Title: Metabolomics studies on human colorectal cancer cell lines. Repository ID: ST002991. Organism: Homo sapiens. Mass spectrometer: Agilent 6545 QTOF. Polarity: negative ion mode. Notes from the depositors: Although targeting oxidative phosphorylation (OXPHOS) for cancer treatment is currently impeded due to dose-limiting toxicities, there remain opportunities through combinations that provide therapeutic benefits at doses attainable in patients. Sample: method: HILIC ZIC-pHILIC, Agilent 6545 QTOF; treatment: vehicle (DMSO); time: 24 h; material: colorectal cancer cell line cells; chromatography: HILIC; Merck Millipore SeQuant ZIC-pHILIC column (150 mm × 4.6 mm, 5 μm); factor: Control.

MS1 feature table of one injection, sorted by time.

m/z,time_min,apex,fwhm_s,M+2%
734.773,28.74,6.7e3,3,-
587.852,28.74,6.5e3,5,-
257.942,28.74,6.5e3,5,-
594.774,28.74,6.4e3,3,-
78.969,28.74,6.3e3,7,-
318.906,28.74,6.2e3,5,-
691.819,28.74,5.9e3,4,-
874.764,28.74,5.9e3,3,-
960.726,28.74,5.7e3,3,-
684.820,28.74,5.5e3,3,-
569.836,28.74,5.5e3,4,-
830.764,28.74,5.4e3,4,-
759.770,28.74,5.3e3,3,-
612.787,28.74,5.3e3,3,-
751.785,28.74,5.2e3,3,-
559.808,28.74,5.0e3,4,-
639.827,28.74,4.8e3,3,-
78.978,28.74,4.8e3,7,-
509.869,28.74,4.4e3,3,-
77.981,28.74,4.2e3,9,-
630.799,28.74,4.2e3,3,-
848.770,28.74,4.0e3,3,-
516.798,28.74,3.9e3,3,-
934.732,28.74,3.8e3,3,-
576.822,28.74,3.8e3,3,-
769.796,28.74,3.7e3,4,-
594.826,28.74,3.7e3,3,-
647.819,28.74,3.6e3,4,-
492.798,28.74,3.6e3,3,-
379.929,28.74,3.6e3,8,-
550.767,28.74,3.2e3,3,-
776.783,28.74,3.0e3,3,-
340.895,28.74,2.9e3,3,-
138.938,28.74,2.7e3,8,-
508.811,28.74,2.5e3,3,-
544.844,28.75,1.1e4,5,29
760.767,28.75,9.5e3,4,-
726.794,28.75,9.0e3,4,41
681.791,28.75,8.9e3,4,-
882.750,28.75,8.8e3,4,51
856.753,28.75,8.6e3,3,54
718.809,28.75,8.5e3,4,39
372.866,28.75,8.4e3,5,-
803.775,28.75,7.4e3,4,-
796.787,28.75,7.2e3,4,48
178.910,28.75,7.1e3,5,-
379.907,28.75,6.9e3,5,-
604.812,28.75,6.9e3,4,-
881.753,28.75,6.8e3,4,-
259.938,28.75,5.7e3,5,-
603.815,28.75,5.5e3,3,-
725.799,28.75,5.4e3,3,-
561.854,28.75,5.3e3,6,-
698.804,28.75,5.0e3,4,-
665.827,28.75,5.0e3,5,-
959.725,28.75,4.8e3,3,-
613.840,28.75,4.7e3,3,-
795.790,28.75,4.5e3,3,-
197.974,28.75,4.5e3,4,-
908.744,28.75,4.5e3,3,-
717.809,28.75,4.4e3,3,-
855.757,28.75,4.4e3,3,-
620.827,28.75,4.4e3,3,-
838.744,28.75,4.3e3,3,-
362.894,28.75,4.2e3,5,-
810.843,28.75,4.1e3,5,-
210.900,28.75,4.1e3,7,-
214.931,28.75,4.0e3,5,-
822.776,28.75,4.0e3,3,-
459.828,28.75,4.0e3,4,-
786.763,28.75,3.7e3,3,-
448.849,28.75,3.7e3,3,-
743.800,28.75,3.7e3,3,-
275.880,28.75,3.7e3,6,-
710.822,28.75,3.5e3,3,-
864.740,28.75,3.4e3,3,-
900.757,28.75,3.3e3,3,-
438.878,28.75,3.3e3,5,-
907.745,28.75,3.3e3,3,-
276.930,28.75,2.9e3,5,-
605.848,28.75,2.9e3,3,-
829.766,28.75,2.8e3,3,-
847.769,28.75,2.5e3,3,-
942.721,28.75,2.4e3,3,-
331.000,28.75,2.2e3,5,-
312.901,28.76,1.0e4,5,-
115.934,28.76,9.4e3,5,-
197.958,28.76,7.7e3,11,-
380.925,28.76,6.4e3,7,-
543.848,28.76,6.3e3,4,-
544.871,28.76,5.7e3,5,-
986.723,28.76,4.5e3,3,-
301.930,28.76,4.1e3,8,-
582.812,28.76,3.8e3,3,-
483.881,28.76,3.4e3,28,-
295.888,28.76,3.4e3,5,-
242.961,28.77,1.0e4,26,-
100.934,28.77,7.8e3,7,-
132.923,28.77,7.5e3,5,-
302.928,28.77,6.3e3,11,-
100.946,28.77,4.4e3,7,-
132.938,28.77,4.2e3,5,-
288.878,28.77,3.4e3,4,-
302.948,28.77,3.3e3,15,-
1047.902,28.78,8.0e3,7,-
242.979,28.78,4.9e3,18,-
436.110,28.78,4.8e3,10,-
541.473,28.78,3.6e3,17,-
251.049,28.78,3.1e3,11,-
243.961,28.78,2.3e3,7,-
241.964,28.80,5.2e3,23,-
332.902,28.80,4.7e3,9,-
241.983,28.80,3.0e3,22,-
306.096,28.80,2.8e3,5,-
541.500,28.81,2.3e3,13,-
163.988,28.82,3.8e3,49,-
197.975,28.83,2.8e3,19,-
519.874,28.85,2.3e3,3,-
90.010,28.89,8.0e3,103,-
439.898,28.90,3.5e3,7,-
437.090,28.90,2.5e3,7,-
183.012,28.90,2.5e3,9,-
472.943,28.91,2.9e3,55,-
376.029,28.91,2.7e3,10,-
199.954,28.91,2.2e3,7,-
276.064,28.92,2.3e3,24,-
355.076,28.93,3.3e3,8,-
293.197,28.93,3.2e3,48,-
340.202,28.94,3.3e3,15,-
191.018,28.94,3.1e3,68,-
480.967,28.94,2.7e3,5,-
306.096,28.94,2.3e3,6,-
121.030,28.95,4.6e3,85,-
250.979,28.95,4.3e3,9,-
184.938,28.97,3.8e3,15,-
328.944,28.97,2.7e3,16,-
373.081,28.97,2.2e3,14,-
162.956,28.98,3.8e3,13,-
109.942,28.99,3.8e3,20,-
494.993,28.99,3.3e3,4,-
538.957,28.99,2.3e3,26,-
339.923,28.99,2.2e3,12,-
137.954,29.00,5.4e3,22,-
331.000,29.00,4.1e3,24,-
239.158,29.00,2.6e3,45,-
139.939,29.00,2.3e3,8,-
570.839,29.00,2.2e3,15,-
137.940,29.01,1.1e4,22,-
499.149,29.01,7.5e3,29,-
276.044,29.01,4.7e3,27,-
335.036,29.01,3.7e3,34,-
288.995,29.01,2.6e3,7,-
513.189,29.01,2.3e3,13,-
488.960,29.01,2.2e3,14,-
332.924,29.01,2.2e3,15,-
274.885,29.02,3.5e3,12,-
111.013,29.02,3.2e3,59,-
665.830,29.02,2.2e3,9,-
339.221,29.03,8.0e3,72,-
247.459,29.03,6.3e3,8,-
111.000,29.03,5.0e3,105,-
380.926,29.03,4.0e3,13,-
604.044,29.03,3.9e3,16,-
439.898,29.03,3.7e3,11,-
355.079,29.03,3.1e3,28,-
253.528,29.03,3.0e3,19,-
418.098,29.03,2.8e3,10,-
398.885,29.03,2.6e3,17,-
259.920,29.03,2.6e3,13,-
699.803,29.03,2.3e3,3,-
77.981,29.03,2.3e3,16,-
251.030,29.04,7.0e3,32,-
527.065,29.04,5.5e3,16,-
251.049,29.04,3.7e3,14,-
343.057,29.04,2.9e3,51,-
318.887,29.04,2.8e3,16,-
623.822,29.04,2.7e3,8,-
260.919,29.04,2.6e3,6,-
606.859,29.04,2.5e3,28,-
254.022,29.04,2.4e3,6,-
667.826,29.04,2.3e3,3,-
635.114,29.04,2.2e3,16,-
233.926,29.04,2.2e3,4,-
544.870,29.04,2.2e3,7,-
311.901,29.04,2.1e3,6,-
604.014,29.06,7.5e3,27,27
397.083,29.06,5.0e3,32,-
189.033,29.06,3.6e3,28,-
274.881,29.06,3.1e3,7,-
259.923,29.06,3.0e3,17,-
335.057,29.06,2.4e3,13,-
302.948,29.06,2.3e3,9,-
294.889,29.06,2.2e3,5,-
121.043,29.07,3.3e3,70,-
100.946,29.07,2.5e3,7,-
79.969,29.07,2.4e3,23,-
344.061,29.08,3.9e3,35,-
164.051,29.09,7.2e3,63,-
347.126,29.09,2.9e3,10,-
560.900,29.10,2.7e3,9,-
208.042,29.11,4.6e3,108,-
398.064,29.11,2.9e3,35,-
411.112,29.11,2.6e3,9,-
165.018,29.15,7.1e3,75,-
247.455,29.15,5.9e3,5,-
328.945,29.15,2.9e3,53,-
254.001,29.15,2.3e3,30,-
292.910,29.15,2.2e3,6,-
326.031,29.16,4.5e3,24,-
380.998,29.16,2.6e3,31,-
335.044,29.16,2.6e3,5,-
485.158,29.17,2.8e3,12,-
376.031,29.17,2.7e3,51,-
444.996,29.18,4.3e3,9,-
494.991,29.18,3.9e3,9,-
298.156,29.18,2.4e3,20,-
166.070,29.18,2.3e3,31,-
239.160,29.21,2.1e3,6,-
265.167,29.24,2.4e3,6,-
634.077,29.25,2.9e3,13,-
560.898,29.28,3.8e3,6,-
444.995,29.29,4.2e3,5,-
440.895,29.30,3.2e3,6,-
254.022,29.31,3.0e3,8,-
328.924,29.33,5.7e3,62,-
396.887,29.33,2.7e3,13,-
484.902,29.33,2.6e3,10,-
335.923,29.33,2.1e3,3,-
416.110,29.40,2.7e3,6,-
144.060,29.45,2.7e3,15,-
471.116,29.46,2.8e3,48,-
224.019,29.46,2.6e3,9,-
358.879,29.46,2.5e3,62,-
394.997,29.47,4.7e3,14,-
499.174,29.47,3.7e3,18,-
189.033,29.47,3.4e3,42,-
347.125,29.47,2.9e3,16,-
272.883,29.47,2.8e3,16,-
327.184,29.47,2.5e3,11,-
854.166,29.47,2.2e3,36,-
247.461,29.48,6.9e3,4,-
165.036,29.48,4.4e3,73,-
135.960,29.48,3.7e3,5,-
373.081,29.48,3.2e3,28,-
137.940,29.48,2.9e3,18,-
233.039,29.48,2.7e3,46,-
442.871,29.48,2.6e3,7,-
388.891,29.48,2.5e3,15,-
606.857,29.48,2.5e3,5,-
513.190,29.48,2.3e3,11,-
604.140,29.48,2.2e3,9,-
171.013,29.48,2.2e3,15,-
79.969,29.48,2.1e3,13,-
79.958,29.49,4.8e3,22,-
513.164,29.49,4.8e3,51,-
292.894,29.49,4.2e3,9,-
326.051,29.49,3.3e3,37,-
312.192,29.49,3.0e3,28,-
414.876,29.49,2.9e3,11,-
232.942,29.49,2.8e3,16,-
630.013,29.49,2.5e3,18,-
269.012,29.49,2.4e3,15,-
310.907,29.49,2.3e3,6,-
485.133,29.51,7.5e3,16,-
527.067,29.51,6.2e3,24,-
335.901,29.51,6.1e3,9,-
528.041,29.51,6.0e3,20,-
265.149,29.51,4.7e3,85,-
338.899,29.51,3.4e3,18,-
251.048,29.51,3.2e3,5,-
335.922,29.51,3.1e3,7,-
268.993,29.51,3.1e3,131,-
671.094,29.51,3.0e3,74,-
474.842,29.51,2.9e3,15,-
441.871,29.51,2.7e3,10,-
500.151,29.51,2.7e3,17,-
605.018,29.51,2.6e3,11,-
173.957,29.51,2.3e3,8,-
634.100,29.51,2.3e3,16,-
397.865,29.51,2.2e3,6,-
451.103,29.51,2.1e3,8,-
517.851,29.51,2.1e3,4,-
155.989,29.52,8.7e3,69,-
254.021,29.52,3.3e3,8,-
292.891,29.52,3.2e3,13,-
254.001,29.52,3.0e3,18,-
265.167,29.52,2.7e3,9,-
617.103,29.52,2.6e3,40,-
535.078,29.52,2.3e3,8,-
419.078,29.52,2.2e3,26,-
617.163,29.52,2.2e3,17,-
344.062,29.53,4.5e3,34,-
90.021,29.53,4.2e3,134,-
209.008,29.53,2.3e3,6,-
156.004,29.54,4.3e3,84,-
329.114,29.55,2.2e3,18,-
326.207,29.56,3.3e3,49,-
95.993,29.56,2.6e3,20,-
472.117,29.56,2.5e3,57,-
644.984,29.56,2.3e3,8,-
131.007,29.56,2.1e3,7,-
787.181,29.57,5.1e3,72,-
398.064,29.57,3.8e3,28,-
594.988,29.59,3.2e3,28,-
1171.979,29.60,2.2e3,133,-
250.977,29.61,4.6e3,43,-
331.001,29.61,4.2e3,16,-
259.921,29.61,2.2e3,22,-
788.181,29.62,3.4e3,86,-
135.969,29.62,2.3e3,9,-
416.111,29.64,2.8e3,5,-
430.995,29.64,2.1e3,5,-
128.035,29.66,2.2e3,17,-
716.602,29.66,2.2e3,25,-
526.067,29.68,1.1e4,4,-
268.029,29.68,2.9e3,74,-
379.908,29.70,2.4e3,7,-
255.251,29.71,4.0e3,41,-
388.991,29.71,2.3e3,18,-
380.999,29.74,3.4e3,9,-
298.913,29.75,2.2e3,37,-
438.990,29.77,2.2e3,30,-
239.159,29.77,2.2e3,28,-
444.996,29.78,7.3e3,9,-
434.123,29.78,4.1e3,7,-
265.167,29.78,2.2e3,20,-
638.954,29.79,2.1e3,29,-
430.997,29.80,2.6e3,18,-
488.986,29.80,2.3e3,13,-
281.003,29.82,6.8e3,22,-
329.114,29.82,2.4e3,7,-
111.013,29.86,2.7e3,45,-
416.112,29.86,2.6e3,11,-
254.017,29.86,2.4e3,8,-
247.455,29.87,6.0e3,8,-
528.039,29.92,2.4e3,9,-
308.150,29.93,2.4e3,40,-
197.959,29.97,2.5e3,9,-
95.993,29.97,2.1e3,5,-
298.912,29.98,2.1e3,18,-
436.111,29.99,5.9e3,11,-
336.920,29.99,2.7e3,6,-
247.460,30.02,6.2e3,19,-
268.032,30.02,2.8e3,5,-
347.125,30.04,2.3e3,26,-
269.013,30.04,2.2e3,55,-
444.996,30.05,7.3e3,12,-
560.900,30.05,4.8e3,7,-
258.938,30.05,3.4e3,6,-
397.083,30.06,3.9e3,11,-
268.010,30.07,6.3e3,129,-
257.925,30.07,2.8e3,14,-
416.111,30.08,3.0e3,5,-
293.197,30.08,2.3e3,30,-
280.904,30.10,2.3e3,9,-
498.978,30.15,5.6e3,9,-
166.070,30.15,2.3e3,22,-
250.977,30.18,4.0e3,53,-
254.020,30.18,2.3e3,7,-
744.953,30.25,4.1e3,133,-
603.995,30.25,2.7e3,5,-
284.267,30.27,2.5e3,78,-
116.929,30.28,5.1e3,5,-
93.047,30.28,3.2e3,3,-
240.998,30.28,2.9e3,37,-
388.990,30.30,1.1e4,3,-
144.060,30.30,1.1e4,4,-
245.004,30.30,9.8e3,4,-
295.003,30.30,9.7e3,5,-
267.160,30.30,9.7e3,5,-
131.006,30.30,8.7e3,5,-
223.189,30.30,6.8e3,5,-
238.997,30.30,5.9e3,4,-
170.997,30.30,5.3e3,7,-
195.005,30.30,5.1e3,5,-
267.179,30.30,5.0e3,5,-
100.946,30.30,4.7e3,11,-
93.035,30.30,4.4e3,5,-
430.996,30.30,3.9e3,18,-
372.975,30.30,3.8e3,3,-
322.977,30.30,3.7e3,6,-
199.007,30.30,3.5e3,5,-
92.996,30.30,3.4e3,3,-
242.983,30.30,2.9e3,5,-
264.161,30.30,2.8e3,27,-
228.990,30.30,2.6e3,3,-
156.996,30.30,2.5e3,4,-
195.905,30.30,2.1e3,3,-
638.954,30.31,1.0e4,4,-
430.973,30.31,7.5e3,10,-
100.934,30.31,7.5e3,15,-
172.989,30.31,6.1e3,6,-
194.923,30.31,5.9e3,6,-
128.021,30.31,5.6e3,47,-
272.883,30.31,3.4e3,5,-
171.012,30.31,3.3e3,6,-
99.926,30.31,3.2e3,20,-
173.007,30.31,3.2e3,4,-
128.035,30.31,3.1e3,49,-
162.956,30.31,2.9e3,10,-
